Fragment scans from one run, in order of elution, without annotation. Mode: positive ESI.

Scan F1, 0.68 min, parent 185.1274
79.0182 95
84.9597 178
98.0579 514
111.0764 108
125.0225 299
125.1089 361
126.0925 999
126.1157 104
127.0937 245
142.9611 153
143.1196 406
163.1166 124
167.1111 95
185.1250 813

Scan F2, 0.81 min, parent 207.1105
97.0655 89
127.0226 52
141.0100 81
143.0432 34
147.0875 60
189.0757 207
207.1105 999

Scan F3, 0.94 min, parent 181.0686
96.0432 63
96.0544 67
97.0534 42
110.9746 55
115.0125 54
124.0479 333
135.0545 432
136.0551 36
139.0213 36
142.0486 38
156.9701 38
159.9690 46
163.0487 77
181.0700 999

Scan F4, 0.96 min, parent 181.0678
78.0304 21
90.9474 19
96.0441 87
98.0500 19
106.0276 20
124.0485 226
125.0500 25
127.0350 21
135.0537 306
136.0590 28
142.0499 21
149.0462 25
159.9663 37
181.0704 999

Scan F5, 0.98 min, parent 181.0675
87.0835 119
88.9297 96
96.0397 305
106.0263 113
116.9276 152
124.0411 824
135.0527 999
136.0580 130
143.0643 102
159.9589 164
160.9170 113
166.0722 186
174.9356 158
176.0260 96

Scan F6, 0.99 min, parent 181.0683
96.0424 55
106.0285 42
124.0490 251
125.0435 32
131.9697 15
135.0305 15
135.0533 285
136.0572 15
142.0586 71
157.9698 14
159.9698 42
163.0453 52
177.9790 17
181.0699 999

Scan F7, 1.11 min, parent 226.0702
98.9771 58
102.9712 85
105.0335 78
121.0357 108
151.0364 999
152.0407 193
179.9794 64
202.9803 58
209.1304 68
209.9828 81
219.0173 85

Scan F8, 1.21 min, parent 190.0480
116.0428 45
132.0448 53
144.0445 86
145.0728 78
149.0873 70
150.0152 43
155.0369 64
162.0547 399
163.0548 29
164.0430 45
171.1091 37
190.0486 999

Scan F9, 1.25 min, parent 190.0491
81.0330 62
109.0599 62
120.0762 81
121.0667 59
121.9946 59
160.0160 39
162.0528 364
166.0047 76
174.0426 81
190.0472 999

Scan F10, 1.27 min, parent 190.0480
105.9567 38
113.0598 35
121.9572 24
149.9403 34
154.0812 55
159.0352 43
162.0549 153
163.0541 20
167.9746 24
171.0821 61
172.0355 66
173.0736 35
190.0480 999

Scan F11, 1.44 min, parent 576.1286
105.0343 195
120.9763 109
192.0285 284
193.0312 238
210.0428 387
218.0084 159
228.0551 364
254.0273 417
272.0410 175
298.0704 122
350.0749 162
397.0704 122
415.0748 999
416.0921 189

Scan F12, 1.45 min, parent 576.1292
105.0317 153
174.0220 242
180.0633 280
192.0342 343
196.0253 250
210.0416 507
228.0528 395
236.0310 153
254.0301 764
397.0700 302
415.0811 999
433.0815 153
453.0247 186
471.0383 153

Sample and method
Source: Homo sapiens
Mass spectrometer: maXis
Material: feces
Method: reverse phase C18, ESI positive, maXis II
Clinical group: healthy
Extract: methanol-water (1:1)
Study: twin study
